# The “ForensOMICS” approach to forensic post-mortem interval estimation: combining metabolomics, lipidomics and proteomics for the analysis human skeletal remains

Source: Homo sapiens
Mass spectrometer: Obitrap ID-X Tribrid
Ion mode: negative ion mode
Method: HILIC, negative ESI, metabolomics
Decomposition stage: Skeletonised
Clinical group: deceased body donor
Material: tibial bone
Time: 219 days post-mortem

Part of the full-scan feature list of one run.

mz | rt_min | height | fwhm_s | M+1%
457.330 | 2.98 | 2.8e4 | 9 | -
672.147 | 2.99 | 1.3e5 | 5 | 61
491.318 | 3.00 | 1.1e5 | 6 | 42
727.387 | 3.00 | 2.8e4 | 14 | -
672.453 | 3.01 | 4.6e4 | 7 | -
527.407 | 3.01 | 3.2e4 | 8 | 41
674.452 | 3.01 | 2.9e4 | 3 | -
1024.574 | 3.01 | 2.7e4 | 6 | -
515.456 | 3.02 | 4.2e4 | 12 | -
578.484 | 3.03 | 1.1e5 | 11 | 27
684.338 | 3.03 | 3.5e4 | 12 | -
597.393 | 3.04 | 5.4e4 | 5 | -
397.330 | 3.04 | 4.4e4 | 7 | -
749.465 | 3.04 | 4.0e4 | 4 | -
465.356 | 3.04 | 3.8e4 | 5 | -
822.163 | 3.04 | 3.5e4 | 5 | 58
835.613 | 3.04 | 3.2e4 | 13 | -
467.336 | 3.04 | 3.2e4 | 6 | -
983.556 | 3.04 | 3.0e4 | 8 | 69
795.144 | 3.04 | 2.9e4 | 6 | 75
736.491 | 3.04 | 4.5e4 | 9 | 68
811.541 | 3.04 | 3.8e4 | 6 | 57
632.454 | 3.05 | 1.0e5 | 6 | 32
643.440 | 3.05 | 8.7e4 | 23 | -
621.482 | 3.05 | 3.1e4 | 7 | 55
683.311 | 3.05 | 2.7e4 | 23 | -
419.351 | 3.06 | 8.5e4 | 8 | 32
433.367 | 3.06 | 5.2e4 | 9 | 36
709.466 | 3.06 | 3.5e4 | 11 | -
463.341 | 3.07 | 7.1e4 | 6 | 29
417.335 | 3.07 | 5.3e4 | 7 | 39
605.335 | 3.07 | 4.1e4 | 11 | -
774.375 | 3.07 | 3.2e4 | 27 | -
635.408 | 3.07 | 2.8e4 | 5 | -
730.327 | 3.08 | 6.3e4 | 32 | -
1121.579 | 3.08 | 5.5e4 | 5 | 70
555.440 | 3.08 | 3.0e4 | 22 | -
1007.602 | 3.09 | 8.8e4 | 5 | 74
1019.588 | 3.09 | 4.0e4 | 13 | -
667.463 | 3.09 | 3.4e4 | 9 | -
487.425 | 3.09 | 2.8e4 | 8 | -
503.393 | 3.10 | 5.2e4 | 4 | 26
1091.571 | 3.10 | 3.4e4 | 5 | 59
560.347 | 3.10 | 3.4e4 | 25 | -
535.384 | 3.10 | 3.2e4 | 23 | -
377.243 | 3.10 | 3.0e4 | 6 | -
578.382 | 3.10 | 2.7e4 | 4 | -
977.595 | 3.11 | 4.0e4 | 7 | 90
805.173 | 3.12 | 6.0e4 | 6 | 64
655.419 | 3.12 | 5.3e4 | 5 | 49
497.419 | 3.12 | 4.5e4 | 6 | 29
1000.576 | 3.12 | 4.3e4 | 7 | -
968.569 | 3.12 | 3.5e4 | 4 | 37
506.310 | 3.13 | 7.7e4 | 5 | 37
445.258 | 3.13 | 7.7e4 | 29 | -
620.287 | 3.13 | 6.8e4 | 5 | -
523.300 | 3.13 | 4.3e4 | 6 | -
634.469 | 3.14 | 5.0e4 | 6 | -
881.171 | 3.14 | 4.0e4 | 6 | 90
650.866 | 3.14 | 3.6e4 | 28 | -
517.298 | 3.14 | 3.4e4 | 22 | -
641.519 | 3.14 | 3.1e4 | 8 | 53
686.468 | 3.14 | 2.9e4 | 5 | -
662.839 | 3.14 | 2.8e4 | 30 | -
517.388 | 3.15 | 3.3e4 | 11 | -
418.315 | 3.15 | 2.9e4 | 5 | -
967.566 | 3.16 | 4.0e4 | 5 | -
397.367 | 3.16 | 3.7e4 | 7 | -
615.404 | 3.16 | 2.9e4 | 8 | -
749.465 | 3.17 | 1.4e5 | 6 | 39
720.490 | 3.17 | 7.6e4 | 6 | 35
1045.574 | 3.17 | 6.8e4 | 6 | 88
635.472 | 3.17 | 6.2e4 | 5 | 27
723.476 | 3.17 | 3.2e4 | 6 | -
737.504 | 3.17 | 3.2e4 | 4 | -
612.326 | 3.17 | 3.0e4 | 5 | -
883.169 | 3.17 | 2.9e4 | 6 | -
549.450 | 3.18 | 1.4e5 | 6 | 44
540.370 | 3.18 | 4.1e4 | 11 | -
490.294 | 3.18 | 3.1e4 | 5 | -
466.328 | 3.19 | 1.1e5 | 6 | 28
370.273 | 3.19 | 6.4e4 | 5 | 27
485.315 | 3.19 | 5.3e4 | 6 | 47
423.307 | 3.19 | 4.9e4 | 11 | -
1055.602 | 3.19 | 4.4e4 | 5 | 65
407.119 | 3.19 | 4.1e4 | 11 | -
688.597 | 3.19 | 3.4e4 | 13 | -
991.800 | 3.19 | 3.0e4 | 6 | -
679.524 | 3.20 | 1.6e5 | 6 | 49
1121.560 | 3.20 | 5.9e4 | 5 | 88
687.594 | 3.20 | 4.2e4 | 10 | -
413.325 | 3.21 | 1.2e5 | 5 | 29
961.575 | 3.21 | 1.1e5 | 6 | 55
490.316 | 3.21 | 6.6e4 | 5 | 31
1075.569 | 3.21 | 6.1e4 | 6 | 98
611.323 | 3.21 | 5.6e4 | 6 | -
477.357 | 3.21 | 5.6e4 | 6 | 36
853.495 | 3.21 | 5.4e4 | 5 | 54
439.340 | 3.21 | 4.4e4 | 5 | -
491.317 | 3.21 | 3.7e4 | 2 | -
514.337 | 3.21 | 3.5e4 | 6 | -
697.408 | 3.21 | 2.9e4 | 28 | -
488.321 | 3.21 | 2.7e4 | 11 | -
739.518 | 3.22 | 1.0e5 | 8 | -
559.344 | 3.22 | 8.3e4 | 22 | -
1021.618 | 3.22 | 7.7e4 | 5 | 66
1127.638 | 3.22 | 7.1e4 | 6 | 83
735.448 | 3.22 | 4.3e4 | 11 | 54
726.384 | 3.22 | 4.2e4 | 26 | 57
1017.815 | 3.22 | 3.3e4 | 8 | 68
614.443 | 3.22 | 3.2e4 | 6 | -
571.204 | 3.22 | 2.9e4 | 5 | -
775.481 | 3.23 | 1.5e5 | 8 | 40
747.508 | 3.23 | 5.5e4 | 7 | -
729.490 | 3.23 | 5.1e4 | 6 | 56
609.482 | 3.23 | 4.0e4 | 8 | -
1135.595 | 3.23 | 4.0e4 | 7 | 103
573.202 | 3.23 | 3.1e4 | 4 | -
746.505 | 3.24 | 7.0e4 | 8 | -
1050.603 | 3.24 | 5.4e4 | 8 | -
661.486 | 3.24 | 5.1e4 | 4 | -
533.422 | 3.24 | 3.9e4 | 8 | -
1155.624 | 3.25 | 1.3e5 | 7 | 57
412.121 | 3.25 | 4.8e4 | 20 | 28
855.486 | 3.25 | 4.0e4 | 3 | -
396.289 | 3.25 | 3.3e4 | 11 | -
1024.068 | 3.26 | 4.9e4 | 10 | -
552.372 | 3.26 | 3.2e4 | 5 | -
559.398 | 3.27 | 1.0e5 | 6 | 31
725.487 | 3.27 | 9.4e4 | 7 | 33
457.351 | 3.27 | 3.0e4 | 6 | -
507.349 | 3.27 | 2.9e4 | 8 | -
367.320 | 3.27 | 2.7e4 | 3 | -
576.428 | 3.29 | 1.4e5 | 7 | 32
1005.816 | 3.29 | 6.6e4 | 6 | 49
740.522 | 3.29 | 5.4e4 | 8 | -
973.598 | 3.29 | 5.3e4 | 8 | 82
751.517 | 3.29 | 4.4e4 | 12 | -
533.455 | 3.29 | 4.4e4 | 13 | -
1025.070 | 3.29 | 4.2e4 | 8 | -
1157.631 | 3.29 | 3.4e4 | 6 | -
807.476 | 3.30 | 7.3e4 | 5 | 48
795.418 | 3.30 | 3.2e4 | 4 | 57
724.402 | 3.31 | 4.5e4 | 6 | -
943.669 | 3.31 | 3.3e4 | 4 | 67
768.501 | 3.31 | 3.2e4 | 12 | -
761.471 | 3.31 | 2.8e4 | 6 | -
656.415 | 3.32 | 7.1e4 | 7 | 44
792.390 | 3.33 | 2.9e4 | 4 | -
861.559 | 3.33 | 2.7e4 | 5 | -
409.367 | 3.34 | 1.4e5 | 8 | -
649.487 | 3.34 | 1.3e5 | 7 | 40
933.758 | 3.34 | 8.3e4 | 4 | 73
1059.590 | 3.34 | 7.4e4 | 6 | 50
1071.590 | 3.34 | 7.4e4 | 6 | 65
1069.619 | 3.34 | 5.6e4 | 7 | 74
491.313 | 3.34 | 4.4e4 | 6 | -
1081.620 | 3.34 | 3.9e4 | 8 | 70
743.506 | 3.34 | 3.8e4 | 6 | -
455.351 | 3.34 | 3.3e4 | 9 | -
1003.063 | 3.34 | 3.3e4 | 4 | -
867.512 | 3.34 | 2.9e4 | 4 | -
733.509 | 3.35 | 5.1e4 | 9 | -
570.337 | 3.35 | 3.9e4 | 18 | -
634.343 | 3.35 | 3.4e4 | 9 | -
583.213 | 3.36 | 3.3e4 | 13 | -
541.472 | 3.36 | 3.3e4 | 8 | -
469.127 | 3.36 | 3.2e4 | 8 | -
753.535 | 3.37 | 1.2e5 | 6 | 44
761.523 | 3.37 | 8.0e4 | 10 | -
1064.624 | 3.37 | 6.4e4 | 9 | -
772.483 | 3.37 | 5.3e4 | 13 | -
624.530 | 3.37 | 4.8e4 | 4 | -
639.381 | 3.37 | 4.5e4 | 6 | -
1031.831 | 3.37 | 4.3e4 | 9 | 64
410.370 | 3.37 | 4.0e4 | 8 | -
603.447 | 3.37 | 3.8e4 | 10 | -
431.191 | 3.37 | 3.6e4 | 7 | -
753.156 | 3.37 | 2.9e4 | 6 | -
707.368 | 3.37 | 2.9e4 | 8 | -
959.774 | 3.38 | 1.6e5 | 6 | 48
837.490 | 3.38 | 1.6e5 | 10 | -
1047.634 | 3.38 | 1.4e5 | 6 | 61
515.349 | 3.38 | 1.1e5 | 5 | 31
627.404 | 3.38 | 1.1e5 | 6 | 30
675.387 | 3.38 | 8.9e4 | 19 | -
511.174 | 3.38 | 8.7e4 | 12 | -
569.334 | 3.38 | 8.3e4 | 9 | -
571.393 | 3.38 | 7.6e4 | 8 | 32
615.536 | 3.38 | 7.6e4 | 5 | 36
993.656 | 3.38 | 7.3e4 | 5 | 72
480.376 | 3.38 | 7.1e4 | 6 | -
660.399 | 3.38 | 6.4e4 | 10 | -
731.439 | 3.38 | 6.4e4 | 13 | 59
567.533 | 3.38 | 5.7e4 | 5 | 43
529.472 | 3.38 | 5.7e4 | 9 | 53
983.627 | 3.38 | 5.4e4 | 5 | 72
381.193 | 3.38 | 5.0e4 | 5 | -
601.375 | 3.38 | 4.7e4 | 5 | -
606.322 | 3.38 | 4.6e4 | 4 | -
688.390 | 3.38 | 4.5e4 | 10 | -
987.616 | 3.38 | 4.1e4 | 5 | -
544.420 | 3.38 | 3.9e4 | 6 | -
545.422 | 3.38 | 3.7e4 | 5 | -
592.294 | 3.38 | 3.6e4 | 5 | -
791.502 | 3.38 | 3.4e4 | 11 | -
1158.939 | 3.38 | 3.3e4 | 3 | -
765.534 | 3.38 | 3.2e4 | 5 | -
601.481 | 3.38 | 2.9e4 | 8 | -
757.428 | 3.38 | 2.8e4 | 5 | -
997.554 | 3.39 | 1.4e5 | 5 | 61
542.368 | 3.39 | 9.4e4 | 6 | 28
525.377 | 3.39 | 7.0e4 | 13 | -
438.287 | 3.39 | 5.2e4 | 7 | -
439.352 | 3.39 | 4.5e4 | 11 | -
447.346 | 3.39 | 4.1e4 | 9 | -
1038.608 | 3.40 | 1.2e5 | 12 | 88
755.429 | 3.40 | 3.4e4 | 8 | -
961.575 | 3.40 | 3.4e4 | 5 | -
773.485 | 3.40 | 3.3e4 | 13 | 68
724.518 | 3.41 | 1.6e5 | 7 | -
555.334 | 3.41 | 1.1e5 | 5 | 28
1011.588 | 3.41 | 1.0e5 | 6 | 61
1021.608 | 3.41 | 1.0e5 | 5 | -
602.444 | 3.41 | 9.5e4 | 10 | -
1141.654 | 3.41 | 8.2e4 | 6 | 78
715.485 | 3.41 | 7.9e4 | 6 | 24
683.421 | 3.41 | 7.5e4 | 8 | 49
536.197 | 3.41 | 6.3e4 | 9 | -
1069.599 | 3.41 | 5.9e4 | 5 | 43
494.358 | 3.41 | 5.8e4 | 9 | -
639.354 | 3.41 | 4.8e4 | 9 | 50
573.498 | 3.41 | 4.8e4 | 6 | -
838.492 | 3.41 | 4.4e4 | 10 | -
415.232 | 3.41 | 4.3e4 | 5 | -
815.519 | 3.41 | 4.2e4 | 8 | 58
1193.898 | 3.41 | 4.2e4 | 6 | 91
644.381 | 3.41 | 3.8e4 | 8 | -
689.391 | 3.41 | 3.6e4 | 9 | -
686.429 | 3.41 | 3.2e4 | 11 | -
481.383 | 3.41 | 3.1e4 | 6 | -
468.313 | 3.41 | 3.0e4 | 6 | -
685.169 | 3.41 | 3.0e4 | 5 | -
1121.560 | 3.41 | 2.7e4 | 9 | -
760.520 | 3.42 | 1.6e5 | 11 | -
521.455 | 3.42 | 1.4e5 | 9 | 37
508.363 | 3.42 | 1.0e5 | 9 | 35
947.774 | 3.42 | 6.2e4 | 5 | 74
642.376 | 3.42 | 4.2e4 | 7 | -
833.492 | 3.42 | 3.6e4 | 10 | -
1065.625 | 3.42 | 3.5e4 | 10 | -
825.557 | 3.42 | 3.4e4 | 3 | -
422.111 | 3.42 | 3.3e4 | 10 | -
574.387 | 3.42 | 3.2e4 | 5 | -
1079.624 | 3.42 | 3.0e4 | 6 | -
625.259 | 3.42 | 3.0e4 | 9 | -
643.374 | 3.42 | 2.9e4 | 9 | -
499.355 | 3.42 | 2.7e4 | 10 | -
1035.603 | 3.43 | 3.6e4 | 5 | -
571.357 | 3.44 | 4.5e4 | 12 | -
532.471 | 3.44 | 3.8e4 | 6 | -
663.503 | 3.44 | 1.4e5 | 6 | 38
1095.632 | 3.44 | 4.7e4 | 9 | 60
437.279 | 3.44 | 3.4e4 | 6 | -
789.141 | 3.44 | 3.1e4 | 6 | -
713.386 | 3.44 | 3.1e4 | 6 | -
503.456 | 3.44 | 2.7e4 | 8 | -
748.521 | 3.45 | 1.4e5 | 6 | 43
697.524 | 3.45 | 6.2e4 | 7 | 60
668.345 | 3.45 | 6.0e4 | 10 | 59
821.491 | 3.45 | 5.1e4 | 5 | -
1099.893 | 3.45 | 4.1e4 | 6 | -
586.419 | 3.45 | 4.0e4 | 7 | -
702.439 | 3.45 | 3.2e4 | 5 | -
767.655 | 3.45 | 2.9e4 | 8 | -
623.357 | 3.45 | 2.7e4 | 7 | -
702.514 | 3.46 | 8.4e4 | 7 | 54
1085.606 | 3.46 | 6.9e4 | 14 | 74
509.383 | 3.46 | 6.4e4 | 6 | 41
645.399 | 3.46 | 5.7e4 | 6 | 28
672.447 | 3.46 | 5.3e4 | 6 | 48
366.278 | 3.46 | 4.8e4 | 5 | -
1181.899 | 3.46 | 4.0e4 | 6 | 84
875.502 | 3.46 | 3.6e4 | 11 | -
381.311 | 3.46 | 3.6e4 | 5 | -
1063.622 | 3.46 | 3.0e4 | 7 | -
503.370 | 3.46 | 2.9e4 | 9 | -
544.338 | 3.47 | 3.9e4 | 12 | -
1028.589 | 3.47 | 2.9e4 | 5 | -
614.443 | 3.48 | 1.3e5 | 6 | 45
747.525 | 3.48 | 8.5e4 | 9 | -
511.414 | 3.48 | 3.9e4 | 6 | -
396.354 | 3.48 | 3.0e4 | 16 | -
625.150 | 3.48 | 2.9e4 | 31 | -
658.289 | 3.48 | 2.9e4 | 7 | -
560.433 | 3.49 | 1.2e5 | 7 | 48
403.262 | 3.49 | 6.0e4 | 6 | -
861.501 | 3.49 | 3.3e4 | 9 | 57
387.095 | 3.50 | 1.0e5 | 6 | 29
519.342 | 3.50 | 5.1e4 | 4 | -
480.440 | 3.51 | 6.5e4 | 7 | -
710.394 | 3.51 | 5.4e4 | 7 | -
688.412 | 3.51 | 4.6e4 | 5 | -
437.323 | 3.51 | 3.3e4 | 15 | -
728.530 | 3.52 | 9.7e4 | 7 | 43
395.351 | 3.52 | 9.5e4 | 13 | -
794.405 | 3.52 | 9.3e4 | 6 | 50
562.482 | 3.52 | 6.0e4 | 14 | -
1125.909 | 3.52 | 5.1e4 | 5 | 81
829.534 | 3.52 | 5.0e4 | 8 | 58
720.403 | 3.52 | 4.5e4 | 8 | -
1121.578 | 3.52 | 3.9e4 | 5 | 78
768.501 | 3.52 | 3.5e4 | 8 | -
539.339 | 3.52 | 3.4e4 | 5 | -
545.494 | 3.52 | 3.4e4 | 6 | -
839.571 | 3.52 | 3.2e4 | 7 | -
930.379 | 3.52 | 2.9e4 | 7 | -
689.518 | 3.53 | 1.6e5 | 5 | 53
427.341 | 3.53 | 1.1e5 | 5 | 30
1025.601 | 3.53 | 9.2e4 | 9 | 69
847.507 | 3.53 | 8.7e4 | 5 | -
862.392 | 3.53 | 6.8e4 | 5 | 26
1059.862 | 3.53 | 6.3e4 | 4 | 73
1045.847 | 3.53 | 4.0e4 | 4 | 54
769.446 | 3.53 | 3.8e4 | 4 | -
901.591 | 3.53 | 3.6e4 | 5 | -
608.468 | 3.53 | 3.0e4 | 8 | -
572.433 | 3.54 | 1.5e5 | 7 | 33
997.573 | 3.54 | 1.2e5 | 6 | 66
779.551 | 3.54 | 8.9e4 | 7 | 54
648.402 | 3.54 | 4.1e4 | 5 | 51
633.434 | 3.54 | 2.9e4 | 7 | -
1152.927 | 3.54 | 2.9e4 | 4 | -
716.390 | 3.54 | 2.7e4 | 7 | -
987.805 | 3.55 | 3.9e4 | 4 | -
737.497 | 3.55 | 3.5e4 | 10 | -
461.398 | 3.56 | 1.6e5 | 8 | 36
1021.598 | 3.56 | 1.2e5 | 7 | 74
466.243 | 3.56 | 5.8e4 | 5 | -
555.461 | 3.56 | 3.7e4 | 6 | -
701.610 | 3.56 | 3.0e4 | 9 | -
1019.672 | 3.56 | 2.7e4 | 6 | 85
771.445 | 3.57 | 3.9e4 | 10 | -
483.346 | 3.57 | 3.2e4 | 7 | -
1084.614 | 3.57 | 3.1e4 | 5 | -
763.462 | 3.58 | 5.5e4 | 2 | 54
495.219 | 3.59 | 9.6e4 | 5 | 29
444.222 | 3.59 | 6.6e4 | 5 | 42
397.203 | 3.59 | 3.2e4 | 5 | -
665.508 | 3.60 | 5.5e4 | 4 | 65
770.445 | 3.60 | 4.8e4 | 7 | -
597.482 | 3.60 | 4.6e4 | 5 | -
751.571 | 3.60 | 3.6e4 | 6 | 51
593.477 | 3.60 | 2.7e4 | 11 | -
702.456 | 3.61 | 8.9e4 | 6 | 48
409.135 | 3.61 | 3.4e4 | 9 | -
508.471 | 3.61 | 3.1e4 | 8 | -
913.580 | 3.63 | 1.6e5 | 7 | 75
602.443 | 3.63 | 1.1e5 | 11 | 40
1077.677 | 3.63 | 5.6e4 | 6 | -
1103.692 | 3.63 | 4.8e4 | 5 | -
1159.610 | 3.63 | 4.2e4 | 7 | -
1086.703 | 3.63 | 3.0e4 | 6 | -
625.411 | 3.64 | 8.6e4 | 7 | 41
1040.697 | 3.64 | 5.3e4 | 8 | 53
751.512 | 3.64 | 4.4e4 | 13 | -
681.478 | 3.64 | 3.2e4 | 6 | -
1041.603 | 3.64 | 3.0e4 | 7 | -
605.334 | 3.65 | 4.2e4 | 31 | -
777.496 | 3.66 | 1.3e5 | 5 | 42
1076.673 | 3.66 | 9.0e4 | 6 | -
1078.673 | 3.66 | 4.1e4 | 4 | -
457.367 | 3.66 | 3.6e4 | 7 | -
684.447 | 3.66 | 3.6e4 | 8 | -
472.238 | 3.66 | 2.7e4 | 33 | -
439.091 | 3.67 | 1.6e5 | 7 | 20
761.540 | 3.67 | 8.1e4 | 11 | -
597.395 | 3.67 | 7.7e4 | 6 | 39
748.522 | 3.67 | 7.4e4 | 5 | 41
773.376 | 3.67 | 5.9e4 | 27 | -
1135.595 | 3.67 | 5.1e4 | 7 | 77
875.511 | 3.67 | 4.8e4 | 7 | 59
663.502 | 3.67 | 4.5e4 | 6 | -
517.298 | 3.67 | 4.0e4 | 30 | -
1029.589 | 3.67 | 3.2e4 | 3 | -
1160.615 | 3.67 | 2.8e4 | 6 | -
423.382 | 3.67 | 2.8e4 | 13 | -
978.590 | 3.68 | 1.2e5 | 6 | 69
915.593 | 3.68 | 1.1e5 | 6 | 60
601.481 | 3.68 | 6.0e4 | 5 | 33
1075.578 | 3.68 | 5.5e4 | 5 | 78
421.274 | 3.68 | 5.3e4 | 6 | -
630.474 | 3.68 | 3.2e4 | 12 | -
560.347 | 3.69 | 4.1e4 | 18 | -
879.191 | 3.69 | 3.9e4 | 6 | 80
354.029 | 3.69 | 2.8e4 | 20 | -
716.530 | 3.72 | 4.9e4 | 6 | 44
663.401 | 3.73 | 4.6e4 | 5 | -
624.420 | 3.73 | 2.9e4 | 25 | -
772.374 | 3.73 | 1.1e5 | 39 | -
